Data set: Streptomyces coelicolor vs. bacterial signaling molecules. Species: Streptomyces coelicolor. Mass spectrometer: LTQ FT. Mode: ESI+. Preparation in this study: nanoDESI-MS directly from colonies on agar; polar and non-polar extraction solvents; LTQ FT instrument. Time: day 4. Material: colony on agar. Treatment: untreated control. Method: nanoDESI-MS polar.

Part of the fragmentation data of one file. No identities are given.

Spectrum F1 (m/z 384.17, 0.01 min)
m/z	intensidade
202.96	100
203.93	31
229.08	9
229.93	2
365.05	7
366.10	10
367.09	3

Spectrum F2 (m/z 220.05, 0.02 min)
m/z	intensidade
132.93	13
158.84	100
172.90	14
175.94	25
176.94	77
191.04	52
192.12	32
201.00	70
201.97	71
202.99	56

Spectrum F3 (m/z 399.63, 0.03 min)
m/z	intensidade
195.06	16
268.13	14
284.13	14
286.12	21
339.08	13
355.20	10
380.14	43
381.12	100
382.06	97
389.48	16

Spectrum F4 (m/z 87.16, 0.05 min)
m/z	intensidade
57.83	3
58.84	13
67.91	3
68.80	100
69.94	28

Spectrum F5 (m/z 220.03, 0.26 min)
m/z	intensidade
116.81	40
132.81	21
158.78	78
175.91	100
176.96	65
177.95	16
191.09	24
200.94	49
201.96	43
202.99	40

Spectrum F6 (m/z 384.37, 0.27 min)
m/z	intensidade
202.88	100
203.92	45
229.07	39
230.02	14
268.08	10
365.10	31
366.03	66
367.11	35
368.15	11
374.84	15

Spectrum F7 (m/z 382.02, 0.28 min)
m/z	intensidade
190.97	27
234.99	22
266.05	14
321.00	17
337.07	15
338.17	11
363.01	59
364.14	100
365.08	33
366.04	19

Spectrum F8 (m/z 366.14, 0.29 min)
m/z	intensidade
131.08	8
174.81	13
197.04	6
213.94	100
237.11	9
259.19	9
292.64	5
309.39	7
321.02	8
322.11	10

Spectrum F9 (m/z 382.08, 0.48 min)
m/z	intensidade
190.94	50
229.96	26
234.94	50
320.71	28
337.99	18
363.10	100
364.08	98
365.13	44
366.16	37
372.06	31

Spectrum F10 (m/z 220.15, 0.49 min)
m/z	intensidade
116.79	49
132.87	40
149.04	14
158.95	66
175.91	100
176.89	58
191.01	13
200.95	27
201.88	40
202.90	50

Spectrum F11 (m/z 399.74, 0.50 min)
m/z	intensidade
208.00	7
245.96	8
250.07	45
270.03	7
284.03	5
286.17	8
298.01	20
381.10	43
381.99	100
383.00	6

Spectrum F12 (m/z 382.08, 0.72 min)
m/z	intensidade
190.96	22
235.11	28
320.76	18
335.93	17
358.20	13
363.07	57
364.04	100
365.12	47
366.17	39
372.11	14

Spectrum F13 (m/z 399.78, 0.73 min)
m/z	intensidade
208.03	3
250.05	100
268.15	4
286.05	6
298.03	45
338.96	3
381.07	24
381.98	44
383.07	8
389.74	3

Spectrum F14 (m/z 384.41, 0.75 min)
m/z	intensidade
202.93	100
229.10	51
229.97	9
268.18	15
365.09	50
366.09	53
367.05	20
368.15	9
374.51	9
375.34	8

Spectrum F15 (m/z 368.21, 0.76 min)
m/z	intensidade
191.18	33
256.37	25
296.22	27
323.16	56
324.00	37
325.26	46
337.32	27
339.04	60
349.07	100
350.30	81

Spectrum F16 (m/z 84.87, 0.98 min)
m/z	intensidade
55.75	56
56.76	100
66.80	60
67.73	5

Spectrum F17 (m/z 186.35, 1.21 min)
m/z	intensidade
59.79	3
126.82	8
128.99	2
141.03	2
157.06	4
158.01	4
166.92	34
167.91	100
168.86	21

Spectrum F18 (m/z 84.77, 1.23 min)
m/z	intensidade
55.85	44
56.83	100
66.76	53
67.77	3

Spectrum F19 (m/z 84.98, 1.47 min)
m/z	intensidade
55.73	65
56.67	100
66.87	40

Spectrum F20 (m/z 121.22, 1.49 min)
m/z	intensidade
73.91	5
78.90	6
80.78	10
90.84	6
92.84	100
93.82	16
94.82	6
101.85	6
102.80	44
103.81	6

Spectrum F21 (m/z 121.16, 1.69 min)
m/z	intensidade
73.75	11
79.88	4
80.86	9
90.97	5
92.84	100
93.89	15
94.81	8
101.96	7
102.86	35
103.91	7

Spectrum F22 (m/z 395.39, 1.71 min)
m/z	intensidade
119.88	7
160.87	7
238.03	36
239.04	24
252.09	20
253.10	13
377.28	16
378.25	10
379.24	100
380.27	31

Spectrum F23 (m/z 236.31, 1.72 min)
m/z	intensidade
109.91	48
137.85	13
148.83	44
162.02	59
165.86	100
189.92	21
191.92	24
207.00	73
217.00	26
218.00	16

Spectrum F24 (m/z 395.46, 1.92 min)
m/z	intensidade
160.97	7
175.03	5
238.08	31
239.08	19
252.08	20
253.07	11
362.25	9
377.22	8
379.23	100
380.24	18

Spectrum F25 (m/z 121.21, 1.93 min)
m/z	intensidade
73.87	9
79.87	5
80.74	8
90.96	5
91.88	6
92.80	100
93.82	19
101.80	7
102.82	47
103.91	8

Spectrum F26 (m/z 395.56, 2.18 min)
m/z	intensidade
174.99	6
238.09	31
239.04	22
240.03	5
252.04	20
253.03	12
362.24	10
377.21	11
379.20	100
380.24	26

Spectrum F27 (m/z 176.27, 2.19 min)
m/z	intensidade
59.80	45
111.89	3
113.95	3
115.92	34
116.92	3
129.96	26
130.95	3
156.94	100
157.93	82
158.93	80

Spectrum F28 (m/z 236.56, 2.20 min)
m/z	intensidade
109.92	21
148.81	100
162.02	20
162.98	21
165.87	42
166.93	33
191.94	46
207.05	19
208.05	37
217.98	40

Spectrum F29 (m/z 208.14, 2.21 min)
m/z	intensidade
110.08	9
111.96	9
137.83	11
139.93	11
161.94	79
163.06	34
163.99	7
189.91	100
190.94	57
192.12	8

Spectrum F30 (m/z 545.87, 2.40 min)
m/z	intensidade
399.06	19
500.19	12
501.17	14
510.23	11
526.24	36
527.16	100
528.15	41
529.15	16
535.47	23
536.44	13

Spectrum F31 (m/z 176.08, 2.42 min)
m/z	intensidade
59.79	44
111.87	2
113.98	2
115.89	29
116.98	3
129.93	23
130.98	2
156.94	100
157.94	74
158.89	82

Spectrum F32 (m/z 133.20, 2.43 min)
m/z	intensidade
85.89	100
86.84	31
104.80	5
114.88	15
115.81	6

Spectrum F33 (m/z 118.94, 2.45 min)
m/z	intensidade
57.88	24
58.83	18
69.87	2
71.81	100
72.87	8
76.86	6
90.96	48
92.83	26
100.94	2
102.85	22

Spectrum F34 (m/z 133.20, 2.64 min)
m/z	intensidade
84.88	2
85.87	100
86.84	34
104.80	6
114.89	16
115.87	6
116.91	2

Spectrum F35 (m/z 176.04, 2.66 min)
m/z	intensidade
59.81	43
112.00	3
113.85	3
115.87	35
116.89	3
129.92	26
147.95	2
156.94	100
157.97	76
158.97	84

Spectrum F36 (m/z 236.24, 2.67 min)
m/z	intensidade
109.84	45
137.89	14
148.87	20
162.01	57
165.96	100
189.99	19
207.02	71
207.99	10
216.98	24
217.97	14

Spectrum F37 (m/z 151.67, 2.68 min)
m/z	intensidade
94.94	12
108.97	8
109.80	100
110.88	19
122.97	32
123.91	8
127.89	22
128.95	6
132.83	17
133.87	29

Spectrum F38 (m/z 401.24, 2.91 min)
m/z	intensidade
250.07	42
251.03	59
286.08	15
299.13	32
357.08	24
364.99	15
382.10	100
383.09	95
384.10	33
391.18	26

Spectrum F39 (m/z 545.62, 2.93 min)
m/z	intensidade
316.12	9
331.16	11
365.04	10
398.10	8
399.01	12
427.20	9
501.24	8
526.19	32
527.19	100
528.24	24

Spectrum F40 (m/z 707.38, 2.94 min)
m/z	intensidade
365.10	55
478.39	16
591.38	51
594.01	23
662.24	16
663.22	20
688.24	84
689.26	100
690.24	28
691.16	17

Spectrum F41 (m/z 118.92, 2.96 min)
m/z	intensidade
57.74	22
58.78	16
71.81	100
72.91	5
76.80	10
77.88	2
90.85	63
92.90	19
102.94	14

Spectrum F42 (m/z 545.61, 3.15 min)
m/z	intensidade
398.15	17
399.10	25
427.28	20
447.16	18
449.28	21
526.19	76
527.12	100
528.16	55
529.23	18
536.08	20

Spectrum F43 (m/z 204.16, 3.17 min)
m/z	intensidade
69.83	38
112.88	19
142.84	74
143.79	24
159.99	15
176.01	16
184.95	100
185.94	68
187.06	27
191.93	16

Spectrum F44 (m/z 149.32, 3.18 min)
m/z	intensidade
101.86	12
120.94	3
130.05	100
130.93	20
131.90	3

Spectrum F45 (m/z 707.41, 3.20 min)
m/z	intensidade
365.18	29
424.87	19
502.88	14
591.21	66
592.29	23
593.29	19
662.12	17
688.31	79
689.31	100
690.28	24

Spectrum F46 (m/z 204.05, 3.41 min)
m/z	intensidade
69.90	26
112.92	17
142.85	100
143.91	16
160.82	10
161.93	7
175.04	15
176.10	11
184.93	77
185.95	36

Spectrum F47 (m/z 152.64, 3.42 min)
m/z	intensidade
78.94	12
96.91	20
106.95	15
109.89	26
110.90	55
124.00	55
125.04	100
133.87	45
134.98	60
135.99	12

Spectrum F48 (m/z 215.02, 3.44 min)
m/z	intensidade
69.92	24
116.00	14
167.97	14
169.09	12
170.91	36
186.02	18
187.06	19
196.00	36
196.93	100
197.99	11

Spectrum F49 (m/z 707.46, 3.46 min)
m/z	intensidade
365.15	96
425.15	21
559.20	17
591.33	52
662.27	25
662.97	22
688.20	97
689.25	100
690.21	51
691.13	26

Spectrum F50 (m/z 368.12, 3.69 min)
m/z	intensidade
202.93	88
203.95	34
204.90	100
307.08	12
323.11	6
324.11	8
339.20	5
349.05	33
350.14	13
351.17	6

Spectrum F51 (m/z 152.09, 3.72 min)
m/z	intensidade
108.97	11
109.80	100
110.83	32
122.80	25
123.83	27
124.94	13
127.81	23
132.88	12
133.87	59
135.00	24

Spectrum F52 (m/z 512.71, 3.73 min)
m/z	intensidade
296.20	7
331.05	7
381.08	10
382.13	7
400.04	9
414.26	7
468.25	8
493.22	27
494.14	100
495.20	22

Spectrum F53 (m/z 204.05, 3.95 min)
m/z	intensidade
69.90	31
112.86	14
115.87	9
142.84	100
143.94	20
160.80	12
174.85	13
184.91	74
185.93	39
186.83	11

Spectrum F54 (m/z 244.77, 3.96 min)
m/z	intensidade
120.00	9
129.01	10
146.95	49
147.89	9
181.02	13
184.89	18
217.05	54
226.06	34
226.97	100
228.02	17

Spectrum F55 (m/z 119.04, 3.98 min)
m/z	intensidade
57.73	51
58.77	50
71.84	100
72.81	8
76.91	5
90.82	42
91.73	5
92.84	47
102.01	4
102.84	30

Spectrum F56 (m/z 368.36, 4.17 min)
m/z	intensidade
202.95	77
203.96	31
204.98	100
306.97	22
308.04	13
324.23	13
349.09	60
350.11	68
351.02	33
358.33	19

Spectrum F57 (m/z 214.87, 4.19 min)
m/z	intensidade
69.80	21
115.86	12
167.97	15
168.96	11
170.88	37
185.98	21
186.93	16
195.98	44
196.93	100
197.90	13

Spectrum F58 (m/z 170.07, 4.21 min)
m/z	intensidade
69.84	5
94.86	6
123.03	3
140.94	14
141.92	3
150.91	49
151.81	100
152.87	6

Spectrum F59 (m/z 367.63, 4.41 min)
m/z	intensidade
202.95	100
203.96	70
204.94	71
251.14	10
306.98	16
323.10	8
348.12	14
349.03	37
350.15	22
357.46	7

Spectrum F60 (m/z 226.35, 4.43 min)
m/z	intensidade
128.90	5
168.93	4
178.98	2
181.05	2
197.04	10
198.06	3
206.94	11
207.97	9
209.01	100
209.90	18

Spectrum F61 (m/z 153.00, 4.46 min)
m/z	intensidade
80.87	7
82.59	7
95.93	13
106.08	11
109.86	21
121.95	6
124.00	32
125.05	9
133.95	100
135.06	21

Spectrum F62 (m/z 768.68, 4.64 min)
m/z	intensidade
567.37	32
568.35	34
649.32	43
650.35	31
651.20	37
668.18	27
749.44	52
750.53	100
751.50	66
752.46	30

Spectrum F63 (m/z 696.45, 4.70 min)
m/z	intensidade
453.33	5
513.91	2
568.26	15
595.17	5
596.33	100
597.35	28
634.39	5
677.43	31
678.34	73
679.29	32

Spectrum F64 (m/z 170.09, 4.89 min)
m/z	intensidade
69.90	5
94.89	9
98.85	2
122.91	3
140.97	14
142.01	3
150.91	56
151.88	100
152.91	6

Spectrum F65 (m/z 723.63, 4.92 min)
m/z	intensidade
441.01	14
576.28	18
577.31	12
594.20	11
623.32	12
678.31	14
679.38	17
704.37	80
705.39	100
706.44	49

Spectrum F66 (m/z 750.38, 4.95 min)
m/z	intensidade
568.39	36
649.34	26
650.29	35
651.31	24
667.52	9
668.42	9
715.35	9
731.50	22
732.39	64
733.36	100

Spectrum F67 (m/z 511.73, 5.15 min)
m/z	intensidade
229.08	15
288.87	13
330.96	19
349.05	12
382.16	21
414.17	11
476.17	17
492.20	29
493.17	100
494.16	59

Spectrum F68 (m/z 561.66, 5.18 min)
m/z	intensidade
245.15	15
392.31	17
431.11	16
445.12	20
461.28	18
463.28	15
517.27	19
542.21	77
543.20	100
544.19	24

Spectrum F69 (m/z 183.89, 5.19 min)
m/z	intensidade
66.80	29
69.81	57
98.85	37
108.93	87
136.95	40
142.96	20
153.96	42
154.95	100
164.92	96
165.94	62

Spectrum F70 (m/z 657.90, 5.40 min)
m/z	intensidade
449.35	7
538.25	8
556.22	100
557.18	21
595.33	53
596.30	11
613.26	23
638.24	10
639.22	83
640.21	26

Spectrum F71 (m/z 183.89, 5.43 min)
m/z	intensidade
66.78	20
69.91	47
98.82	39
108.91	87
136.94	46
138.01	21
153.92	56
154.95	100
164.97	88
165.94	62

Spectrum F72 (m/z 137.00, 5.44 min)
m/z	intensidade
66.91	3
93.77	8
94.92	26
95.92	17
109.08	100
119.13	7
120.01	69

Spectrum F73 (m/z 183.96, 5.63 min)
m/z	intensidade
69.86	62
98.85	32
108.90	100
137.03	35
137.98	29
142.84	62
153.95	34
154.96	97
164.93	96
165.94	79

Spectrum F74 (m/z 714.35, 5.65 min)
m/z	intensidade
567.20	11
568.08	17
598.23	14
669.29	38
670.29	26
671.34	11
695.11	57
695.73	15
696.33	100
697.17	33

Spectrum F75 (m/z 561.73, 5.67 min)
m/z	intensidade
245.15	25
392.17	25
501.33	11
517.22	17
518.27	24
542.20	60
543.21	100
544.24	42
545.01	16
551.98	16

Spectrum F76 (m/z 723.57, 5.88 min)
m/z	intensidade
381.11	18
440.89	18
575.02	12
609.34	13
678.26	18
679.41	20
704.19	62
705.33	100
706.30	60
707.39	13

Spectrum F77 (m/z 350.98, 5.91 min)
m/z	intensidade
229.96	24
260.05	22
290.06	62
304.16	17
306.20	23
331.99	100
333.01	99
334.09	22
341.04	19
341.95	14

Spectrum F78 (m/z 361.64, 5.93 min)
m/z	intensidade
214.02	15
231.07	18
245.14	8
246.15	7
249.12	17
272.02	33
280.99	100
343.02	46
344.06	49
345.20	14

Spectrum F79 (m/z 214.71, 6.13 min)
m/z	intensidade
69.84	29
115.87	15
154.91	13
168.95	17
170.93	35
185.95	15
186.93	20
196.03	35
197.01	100
198.02	16

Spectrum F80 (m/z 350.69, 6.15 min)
m/z	intensidade
229.99	21
260.04	17
269.09	14
288.06	10
289.86	71
306.10	20
332.04	100
333.14	56
340.61	10
341.20	14

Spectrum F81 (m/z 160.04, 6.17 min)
m/z	intensidade
69.87	4
98.88	8
99.86	5
112.85	100
113.85	8
114.91	15
116.92	17
131.85	12
141.01	4
141.93	4

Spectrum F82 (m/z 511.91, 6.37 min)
m/z	intensidade
228.97	20
288.96	18
331.00	22
348.93	17
365.12	13
383.15	12
400.00	12
493.14	49
494.16	100
495.29	12

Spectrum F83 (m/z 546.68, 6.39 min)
m/z	intensidade
264.11	14
419.19	17
427.23	20
431.23	13
449.35	31
502.19	19
527.20	83
528.23	100
529.23	26
530.25	52

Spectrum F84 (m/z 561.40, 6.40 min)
m/z	intensidade
413.99	25
415.11	23
500.21	14
500.98	23
516.29	13
517.22	20
518.18	18
542.13	64
543.01	100
544.16	58

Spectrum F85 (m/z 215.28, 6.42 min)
m/z	intensidade
69.80	28
115.88	25
155.04	14
168.93	19
170.88	32
185.88	13
186.96	23
195.97	28
196.95	100
198.05	22

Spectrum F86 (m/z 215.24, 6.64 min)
m/z	intensidade
69.82	45
115.87	23
167.95	13
168.96	16
170.94	34
185.83	13
186.90	27
195.91	33
196.95	100
197.94	27

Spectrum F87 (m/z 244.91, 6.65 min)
m/z	intensidade
120.00	7
128.90	14
146.97	62
181.11	9
184.98	7
216.01	4
217.04	26
226.07	58
227.01	100
228.07	10

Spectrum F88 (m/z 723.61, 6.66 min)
m/z	intensidade
381.20	14
440.86	18
575.20	13
576.20	16
577.30	15
678.24	18
679.31	15
704.31	94
705.27	100
706.28	46

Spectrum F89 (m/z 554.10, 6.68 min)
m/z	intensidade
244.08	45
325.13	64
326.17	100
343.11	70
439.23	16
440.19	37
441.24	12
535.05	48
536.11	64
537.13	25

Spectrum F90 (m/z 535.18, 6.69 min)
m/z	intensidade
407.18	47
422.35	16
423.25	16
423.99	26
438.30	25
507.46	16
508.41	41
517.21	36
518.26	100
519.23	30

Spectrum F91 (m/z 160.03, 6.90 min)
m/z	intensidade
69.88	4
98.82	10
99.92	5
112.88	100
113.89	8
114.91	17
116.87	16
131.88	11
140.91	5
141.89	4

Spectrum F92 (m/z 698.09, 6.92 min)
m/z	intensidade
550.22	14
551.14	12
568.23	21
651.30	9
652.33	29
653.33	15
678.37	26
679.30	100
680.26	26
681.17	10

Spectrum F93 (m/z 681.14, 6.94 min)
m/z	intensidade
551.22	57
555.96	12
565.50	9
569.35	21
618.40	9
636.31	9
651.32	9
652.39	100
662.27	48
663.27	50

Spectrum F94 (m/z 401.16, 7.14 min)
m/z	intensidade
249.98	22
251.09	42
271.09	14
299.12	23
356.15	14
382.02	100
383.02	86
384.10	21
391.11	33
391.91	13

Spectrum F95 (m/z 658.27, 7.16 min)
m/z	intensidade
336.25	7
449.29	9
538.26	8
556.24	100
557.27	10
595.34	54
596.30	7
613.23	25
639.26	82
640.28	18

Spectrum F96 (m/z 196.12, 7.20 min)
m/z	intensidade
69.88	3
97.83	8
124.94	14
152.85	4
167.00	100
168.03	12
168.97	4

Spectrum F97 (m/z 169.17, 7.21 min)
m/z	intensidade
69.95	19
70.91	25
97.82	76
98.88	100
99.97	10
123.11	8
123.94	15
140.91	36
150.97	12
152.10	10

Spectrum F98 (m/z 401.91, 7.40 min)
m/z	intensidade
250.09	30
265.04	18
286.02	17
357.07	43
365.07	16
383.11	100
384.15	76
385.16	25
392.20	27
392.71	20

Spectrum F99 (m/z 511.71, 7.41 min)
m/z	intensidade
229.00	18
288.89	16
331.11	19
365.18	18
382.15	20
476.15	17
492.20	30
493.18	100
494.17	48
502.17	16

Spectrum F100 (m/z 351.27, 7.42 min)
m/z	intensidade
230.11	20
253.06	14
268.98	23
289.99	26
290.99	20
332.10	100
333.08	73
334.11	42
335.25	37
341.32	15

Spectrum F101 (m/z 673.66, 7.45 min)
m/z	intensidade
546.42	19
572.19	76
573.24	22
611.28	83
612.31	29
629.28	55
654.22	28
655.22	100
656.21	41
657.30	71

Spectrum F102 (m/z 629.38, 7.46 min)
m/z	intensidade
308.01	76
417.39	44
421.29	45
446.28	24
546.42	42
572.14	87
585.36	45
586.31	16
611.26	100
612.38	62

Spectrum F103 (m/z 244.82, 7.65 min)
m/z	intensidade
120.00	7
128.97	7
146.93	60
147.93	7
180.99	13
185.01	11
217.04	38
226.01	36
227.02	100
228.05	13

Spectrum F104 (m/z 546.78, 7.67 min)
m/z	intensidade
365.98	50
376.09	16
398.95	14
419.22	21
431.17	14
449.24	21
527.14	68
528.20	100
529.19	38
530.19	64

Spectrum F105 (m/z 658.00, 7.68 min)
m/z	intensidade
449.18	8
556.29	100
557.27	25
595.32	54
596.34	15
613.28	26
614.28	10
638.30	7
639.30	76
640.29	35

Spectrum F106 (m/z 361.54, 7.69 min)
m/z	intensidade
214.00	16
231.03	11
245.03	21
249.09	10
263.12	12
272.02	28
281.13	100
342.06	19
343.07	62
344.04	43

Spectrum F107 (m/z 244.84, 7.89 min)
m/z	intensidade
119.92	10
128.93	10
146.98	53
147.90	10
181.00	15
184.89	15
216.98	55
226.06	34
226.98	100
228.00	17

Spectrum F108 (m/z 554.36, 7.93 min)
m/z	intensidade
244.11	48
325.15	73
326.11	100
343.10	80
422.17	11
439.21	17
440.11	46
535.22	46
536.20	59
537.20	21

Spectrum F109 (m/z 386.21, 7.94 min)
m/z	intensidade
286.19	11
287.12	23
325.13	18
341.10	20
342.19	12
367.12	100
368.08	82
369.17	12
375.96	33
376.87	13

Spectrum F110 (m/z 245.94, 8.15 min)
m/z	intensidade
119.93	19
147.90	21
181.09	18
185.94	20
217.06	100
218.08	21
219.03	22
226.98	49
228.03	78
229.06	29

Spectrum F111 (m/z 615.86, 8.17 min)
m/z	intensidade
517.31	26
518.35	25
554.26	11
557.22	30
558.28	9
571.22	11
580.31	14
596.38	22
597.26	100
598.25	41

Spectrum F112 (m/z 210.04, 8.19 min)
m/z	intensidade
69.94	11
83.88	36
124.87	67
152.87	30
164.01	8
165.92	11
166.99	7
180.98	100
190.96	12
192.06	25

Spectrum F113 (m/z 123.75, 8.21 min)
m/z	intensidade
80.91	7
81.81	59
82.77	26
94.83	100
95.87	16
99.87	8
100.90	8
105.95	8
106.96	3

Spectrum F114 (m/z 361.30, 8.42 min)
m/z	intensidade
213.92	26
229.08	9
230.94	10
244.96	100
272.04	9
281.07	34
325.18	12
342.03	40
343.06	37
344.06	22

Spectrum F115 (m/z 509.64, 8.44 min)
m/z	intensidade
329.03	93
364.01	17
365.12	18
419.18	19
465.23	16
475.08	100
490.24	32
491.08	97
492.12	30
493.15	40

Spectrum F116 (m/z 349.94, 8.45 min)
m/z	intensidade
229.91	24
260.09	19
289.03	50
290.01	92
304.99	22
331.14	86
332.07	100
333.10	32
340.01	44
341.05	37

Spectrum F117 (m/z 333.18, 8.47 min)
m/z	intensidade
180.86	10
202.04	14
271.09	20
286.07	17
288.11	61
290.29	26
304.23	58
305.23	13
314.11	100
316.19	14

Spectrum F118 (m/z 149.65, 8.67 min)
m/z	intensidade
102.90	14
103.90	5
106.92	4
107.90	20
119.95	6
120.91	62
121.96	9
130.91	100
131.96	46
132.87	27
